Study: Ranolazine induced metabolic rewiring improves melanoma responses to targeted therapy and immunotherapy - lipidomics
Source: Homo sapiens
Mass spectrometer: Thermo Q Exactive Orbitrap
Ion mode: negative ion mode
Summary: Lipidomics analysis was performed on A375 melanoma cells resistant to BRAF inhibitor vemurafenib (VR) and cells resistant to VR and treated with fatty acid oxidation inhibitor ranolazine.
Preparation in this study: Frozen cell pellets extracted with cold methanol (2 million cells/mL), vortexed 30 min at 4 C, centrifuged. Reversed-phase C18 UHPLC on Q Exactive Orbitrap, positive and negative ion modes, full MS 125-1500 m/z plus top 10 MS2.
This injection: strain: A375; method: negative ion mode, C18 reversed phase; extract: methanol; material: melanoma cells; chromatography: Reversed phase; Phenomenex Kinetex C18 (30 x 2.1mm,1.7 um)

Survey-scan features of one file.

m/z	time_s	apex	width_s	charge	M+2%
325.2390	235	4.8e4	65	-	-
425.3282	235	4.5e4	63	-	-
253.1813	235	4.5e4	63	-	-
297.1714	235	4.5e4	63	-	-
301.2025	235	4.4e4	61	-	-
255.1607	235	4.4e4	64	-	-
313.2028	235	4.3e4	61	-	-
289.1663	235	4.1e4	61	-	-
443.1932	235	3.9e4	52	-	-
261.1349	235	3.5e4	53	-	-
214.1527	235	3.3e4	17	-	-
411.3125	235	3.3e4	15	-	-
261.0985	235	3.2e4	13	-	-
487.2924	235	2.9e4	17	-	-
512.2363	235	2.9e4	7	-	-
287.1142	236	1.3e5	96	-	-
229.1082	236	1.2e5	69	-	-
201.0765	236	1.0e5	98	-	-
299.1868	236	1.0e5	123	-	-
289.1298	236	1.0e5	101	-	-
403.1981	236	1.0e5	101	-	-
199.0972	236	9.6e4	103	-	-
315.1817	236	9.6e4	125	-	-
411.1580	236	9.2e4	15	-	-
255.1243	236	8.4e4	101	-	-
255.0879	236	7.2e4	68	-	-
419.2298	236	7.2e4	69	-	-
287.1507	236	7.2e4	68	-	-
399.2032	236	6.4e4	66	-	-
215.1288	236	6.4e4	66	-	-
787.8292	236	6.1e4	7	1	-
457.2452	236	6.1e4	68	-	-
369.1926	236	5.7e4	68	-	-
341.2703	236	5.5e4	62	-	-
399.2395	236	5.4e4	68	-	-
195.1024	236	5.4e4	65	-	-
373.2239	236	5.3e4	64	-	-
269.1037	236	5.2e4	65	-	-
290.9696	236	5.1e4	19	-	-
397.3330	236	5.1e4	63	-	-
303.1819	236	5.1e4	66	-	-
167.0707	236	4.7e4	64	-	-
309.1744	236	4.7e4	64	-	-
267.1243	236	4.7e4	64	-	-
315.1094	236	4.5e4	64	-	-
491.2512	236	4.5e4	57	-	-
385.2604	236	4.3e4	56	-	-
329.1976	236	4.3e4	59	-	-
329.1759	236	4.0e4	51	-	-
515.2869	236	4.0e4	61	-	-
145.0862	236	3.8e4	14	-	-
487.2187	236	3.7e4	17	-	-
297.0986	236	3.7e4	55	-	-
194.0491	236	3.6e4	14	-	-
537.4900	236	3.3e4	12	-	-
327.1094	236	3.3e4	11	-	-
393.2144	236	3.2e4	12	-	-
390.2953	236	3.2e4	9	-	-
239.0779	236	1.3e5	65	-	-
297.1535	236	1.1e5	56	-	-
343.1406	236	9.0e4	70	-	-
165.8367	236	6.2e4	30	-	-
269.1400	236	6.2e4	67	-	-
443.2294	236	5.9e4	69	-	-
293.1800	236	4.7e4	60	-	-
363.2035	236	4.5e4	64	-	-
263.9504	236	4.4e4	54	-	-
190.8589	236	3.9e4	12	-	-
441.2137	236	3.9e4	57	-	-
349.1875	236	3.8e4	53	-	-
425.3646	236	3.6e4	55	-	-
435.2611	237	3.6e4	49	-	-
517.3027	237	4.1e4	57	-	-
163.8396	237	6.5e4	30	-	-
189.8611	237	6.3e4	14	-	-
1012.0442	237	4.2e4	7	-	-
153.0549	237	2.3e4	7	-	-
531.2441	238	2.3e4	3	-	-
218.8765	239	6.9e4	14	-	-
801.8449	239	5.4e4	7	-	-
209.9489	239	5.2e4	27	-	-
358.1965	239	2.8e4	7	-	-
513.3077	239	2.8e4	5	-	-
427.2341	239	4.6e4	60	-	-
461.2770	239	4.2e4	60	-	-
535.4071	239	3.2e4	12	-	-
431.2660	239	2.6e4	7	-	-
385.1517	240	4.3e4	57	-	-
547.4226	240	3.0e4	8	-	-
441.3232	240	2.5e4	9	-	-
192.8560	240	2.4e4	5	-	-
216.8804	240	1.2e5	14	-	-
327.1456	240	8.0e4	76	-	-
191.8580	240	4.7e4	20	-	-
306.2017	240	4.4e4	56	-	-
533.3528	240	4.0e4	44	-	-
401.2552	240	3.8e4	58	-	-
545.2589	240	3.3e4	2	-	-
375.2398	240	2.9e4	8	-	-
225.1861	240	2.8e4	10	-	-
